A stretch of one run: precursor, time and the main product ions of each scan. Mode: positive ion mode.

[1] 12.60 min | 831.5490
TOP (> 60 %): [355.071; 831.546]
HIGH (25–60 %): [429.091]
MID (5–25 %): [117.087; 232.166; 260.996; 264.167; 281.049; 341.014; 356.083; 577.125; 680.977; 710.477; 766.463; 802.531; 813.545; 815.367; 829.721]

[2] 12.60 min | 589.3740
TOP (> 60 %): [315.314; 327.011; 394.207; 546.851; 560.336; 568.337]
HIGH (25–60 %): [163.140; 233.164; 296.719; 341.302; 400.807; 437.514; 473.405; 530.984; 550.087; 568.366; 572.352; 577.364]

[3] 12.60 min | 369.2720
TOP (> 60 %): [109.101; 164.155; 287.800]
HIGH (25–60 %): [101.963; 111.121; 123.043; 137.061; 165.093; 207.096; 221.145; 225.073; 225.165; 239.085; 240.194; 279.104; 281.135; 289.139; 327.958]

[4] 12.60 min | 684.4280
TOP (> 60 %): [156.110; 641.420; 667.561]
HIGH (25–60 %): [249.003; 265.269; 269.192; 388.250; 401.113; 401.241; 443.081; 460.041; 484.388; 499.196; 549.388; 615.291; 642.903; 648.633; 656.428]

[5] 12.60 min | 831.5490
TOP (> 60 %): [831.555]
HIGH (25–60 %): [355.072]
MID (5–25 %): [117.093; 147.069; 281.056; 282.066; 342.013; 354.436; 356.069; 356.086; 410.375; 429.095; 430.092; 485.063; 491.859; 595.447; 662.457; 769.572]

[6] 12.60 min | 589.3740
TOP (> 60 %): [210.120; 562.327; 571.370]
HIGH (25–60 %): [138.068; 173.118; 177.168; 193.133; 217.986; 249.079; 251.169; 263.019; 308.269; 387.240; 401.308; 517.297; 548.983; 560.297; 563.321]

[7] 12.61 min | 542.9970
TOP (> 60 %): [247.074; 265.179; 314.135; 370.246; 396.267; 414.296; 415.279; 462.205; 487.326; 493.985; 506.355; 534.058]
HIGH (25–60 %): [175.130; 312.872; 459.300; 485.401]

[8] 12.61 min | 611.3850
TOP (> 60 %): [611.389]
MID (5–25 %): [90.980; 209.126; 215.142; 222.157; 255.225; 325.028; 327.073; 377.052; 398.304; 440.056; 440.364; 529.859; 530.305; 533.343; 547.820; 566.369; 591.374]

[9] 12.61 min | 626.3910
TOP (> 60 %): [355.069]
HIGH (25–60 %): [371.100]
MID (5–25 %): [115.071; 149.044; 223.059; 223.070; 266.994; 297.091; 341.011; 355.085; 418.992; 429.103; 544.965; 609.449; 610.874; 624.429]
LOW (≤ 5 %): [140.112; 470.683]

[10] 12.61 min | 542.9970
TOP (> 60 %): [398.994; 443.290]
HIGH (25–60 %): [118.049; 191.108; 247.057; 302.880; 305.841; 315.158; 326.256; 334.963; 358.155; 388.260; 442.791; 446.308; 496.487; 503.159; 512.677; 526.437]

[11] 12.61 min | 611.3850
TOP (> 60 %): [421.265]
HIGH (25–60 %): [305.184; 353.064; 453.276; 460.973; 538.347; 601.348]
MID (5–25 %): [107.084; 133.081; 225.109; 371.093; 374.202; 454.293; 553.297; 574.682; 575.456; 577.868; 583.346]

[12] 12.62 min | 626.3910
TOP (> 60 %): [355.071]
MID (5–25 %): [223.064; 223.078; 266.996; 281.056; 371.103; 371.124; 429.097]
LOW (≤ 5 %): [175.146; 296.138; 303.084; 341.001; 341.291; 385.200; 409.406; 475.382; 584.483]

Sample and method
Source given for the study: cover crops
Preparation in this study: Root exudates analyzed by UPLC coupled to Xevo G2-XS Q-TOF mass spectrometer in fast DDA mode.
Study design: Root exudates of about 19 cover crop species were profiled by untapped LC-MS/MS in data-dependent acquisition mode. Each species has about three replicates, alongside pooled QC and blank samples. The design supports comparing exudate profiles between species.
Material: root exudate
Dataset: CoverCrop RootExudates LCMS/MS DDA
Tags: cover crops
MassIVE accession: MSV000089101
